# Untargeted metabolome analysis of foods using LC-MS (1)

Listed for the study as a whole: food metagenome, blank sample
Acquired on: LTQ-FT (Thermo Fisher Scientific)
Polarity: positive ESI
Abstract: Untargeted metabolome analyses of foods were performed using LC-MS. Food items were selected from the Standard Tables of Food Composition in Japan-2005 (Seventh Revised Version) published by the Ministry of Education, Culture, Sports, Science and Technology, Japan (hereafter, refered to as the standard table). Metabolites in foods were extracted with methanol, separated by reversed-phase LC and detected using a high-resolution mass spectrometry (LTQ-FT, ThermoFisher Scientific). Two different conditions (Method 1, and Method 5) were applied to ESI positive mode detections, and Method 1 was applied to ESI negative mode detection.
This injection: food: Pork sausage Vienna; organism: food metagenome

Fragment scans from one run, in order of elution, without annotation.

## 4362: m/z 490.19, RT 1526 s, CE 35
<peak_mz>301.326 310.066 416.823 430.177 465.999 472.213 472.937</peak_mz>
<ab>2.0 2.2 2.9 2.7 6.6 100.0 2.1</ab>

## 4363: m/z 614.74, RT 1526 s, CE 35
<peak_mz>249.081 283.223 285.216 286.200 467.324 485.368 486.506 579.528 596.447 597.342</peak_mz>
<ab>11.4 14.9 24.4 36.5 100.0 15.5 12.1 10.0 15.4 25.4</ab>

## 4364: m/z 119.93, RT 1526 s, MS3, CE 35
<peak_mz>103.027</peak_mz>
<ab>100.0</ab>

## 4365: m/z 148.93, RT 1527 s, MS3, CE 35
<peak_mz>69.706 130.787 147.154</peak_mz>
<ab>5.3 100.0 4.7</ab>

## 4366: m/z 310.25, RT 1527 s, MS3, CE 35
<peak_mz>125.977 195.072 213.129</peak_mz>
<ab>8.3 29.4 100.0</ab>

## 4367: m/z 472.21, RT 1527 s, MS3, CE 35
<peak_mz>166.122 244.354 264.073 292.265 310.204 444.035 454.110</peak_mz>
<ab>2.3 3.5 2.2 15.9 100.0 2.3 8.7</ab>

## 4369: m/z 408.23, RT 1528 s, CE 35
<peak_mz>194.996 213.123 214.210 261.139 302.006 310.270 311.186 382.730 390.116 397.799</peak_mz>
<ab>2.4 100.0 71.9 3.8 2.6 38.9 60.2 2.8 6.5 2.6</ab>

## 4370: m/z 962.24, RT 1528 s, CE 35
<peak_mz>751.796</peak_mz>
<ab>100.0</ab>

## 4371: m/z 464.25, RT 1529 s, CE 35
<peak_mz>251.966 310.202 349.358 426.037 446.208 450.024</peak_mz>
<ab>4.8 100.0 7.6 2.2 2.9 3.2</ab>

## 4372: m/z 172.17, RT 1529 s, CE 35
<peak_mz>56.956 87.998 112.936 113.887 125.881 130.039 130.930 142.090 150.809 153.816</peak_mz>
<ab>4.2 5.5 26.7 12.3 17.6 10.4 100.0 2.5 21.5 24.7</ab>

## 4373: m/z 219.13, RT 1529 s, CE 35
<peak_mz>132.033 173.096 201.041 202.083</peak_mz>
<ab>28.6 100.0 77.9 2.1</ab>

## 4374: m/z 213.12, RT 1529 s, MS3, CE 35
<peak_mz>69.929 73.406 115.964 144.196 174.678</peak_mz>
<ab>23.1 5.8 100.0 8.7 19.8</ab>

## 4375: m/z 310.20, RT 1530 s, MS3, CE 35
<peak_mz>97.921 116.027 125.800 126.865 167.075 195.064 213.088</peak_mz>
<ab>2.7 4.2 14.7 10.0 5.5 48.7 100.0</ab>

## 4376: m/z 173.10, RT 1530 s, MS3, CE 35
<peak_mz>59.962 69.875 85.895 86.911 104.946 128.072 154.980 155.989</peak_mz>
<ab>6.4 3.9 21.5 69.0 49.9 100.0 3.0 9.8</ab>

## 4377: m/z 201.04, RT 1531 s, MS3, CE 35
<peak_mz>86.027 172.112 173.069 182.990</peak_mz>
<ab>5.4 11.6 100.0 5.0</ab>

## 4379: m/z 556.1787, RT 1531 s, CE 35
<peak_mz>238.110 274.128 472.235 481.860 502.358 520.234 538.170</peak_mz>
<ab>10.0 45.0 17.6 4.3 6.5 5.8 100.0</ab>

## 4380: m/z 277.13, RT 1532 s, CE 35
<peak_mz>109.914 114.975 115.930 156.113 192.053 199.100 215.100 231.167 235.211 259.151</peak_mz>
<ab>12.2 42.6 12.3 10.6 10.5 9.8 9.0 81.1 20.1 100.0</ab>

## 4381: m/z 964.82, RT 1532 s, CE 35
<peak_mz>533.577 777.270 865.135</peak_mz>
<ab>43.9 61.4 100.0</ab>

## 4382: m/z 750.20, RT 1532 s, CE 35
<peak_mz>319.352 438.535 608.319 619.371 629.344 631.642 642.611 652.315 691.220 719.605</peak_mz>
<ab>24.6 38.0 26.3 43.1 20.3 37.8 100.0 51.9 26.3 24.1</ab>

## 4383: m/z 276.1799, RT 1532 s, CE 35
<peak_mz>109.970 114.968 116.019 156.037 191.965 199.983 215.164 231.181 235.237 259.064</peak_mz>
<ab>17.6 19.7 15.9 6.8 5.9 7.3 9.1 76.2 18.9 100.0</ab>

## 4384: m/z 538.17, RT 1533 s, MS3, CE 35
<peak_mz>226.050 238.037 256.185 265.054 274.085 384.098 391.048 472.202 502.209 520.390</peak_mz>
<ab>5.9 45.3 27.7 56.7 93.1 8.6 7.0 100.0 98.0 48.4</ab>

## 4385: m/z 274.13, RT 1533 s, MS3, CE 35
<peak_mz>129.999 149.732 208.057 213.677 225.924 238.067 256.063</peak_mz>
<ab>2.9 3.5 4.0 2.3 31.1 78.8 100.0</ab>

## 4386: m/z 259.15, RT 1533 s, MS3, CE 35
<peak_mz>191.944 215.167 231.179 255.832</peak_mz>
<ab>12.1 34.8 100.0 2.3</ab>

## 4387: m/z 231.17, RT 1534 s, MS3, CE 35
<peak_mz>133.045 160.097 170.815 171.909 187.166 203.174 213.055 214.153</peak_mz>
<ab>2.2 48.1 2.7 5.7 3.5 8.0 83.7 100.0</ab>

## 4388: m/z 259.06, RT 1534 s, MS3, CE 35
<peak_mz>110.067 131.127 192.033 215.155 231.150</peak_mz>
<ab>2.1 3.3 5.9 39.8 100.0</ab>

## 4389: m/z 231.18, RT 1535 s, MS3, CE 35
<peak_mz>90.188 159.974 164.768 172.081 186.121 213.088 214.141</peak_mz>
<ab>12.0 82.8 2.1 8.1 22.0 100.0 48.1</ab>

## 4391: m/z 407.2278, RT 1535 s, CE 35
<peak_mz>194.995 213.054 291.833 310.207</peak_mz>
<ab>2.2 100.0 4.0 95.3</ab>

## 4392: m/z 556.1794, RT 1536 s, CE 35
<peak_mz>226.138 238.125 255.983 264.993 274.066 472.233 499.687 502.241 520.284 538.193</peak_mz>
<ab>2.5 9.0 7.3 19.8 51.2 24.9 2.1 10.3 9.1 100.0</ab>

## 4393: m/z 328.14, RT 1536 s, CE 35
<peak_mz>310.093</peak_mz>
<ab>100.0</ab>

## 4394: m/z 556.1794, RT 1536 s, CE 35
<peak_mz>237.988 265.075 274.023 275.137 472.169 473.246 503.300 520.075 538.205 539.285</peak_mz>
<ab>11.5 25.9 46.8 13.6 10.9 10.4 13.3 13.0 100.0 56.6</ab>
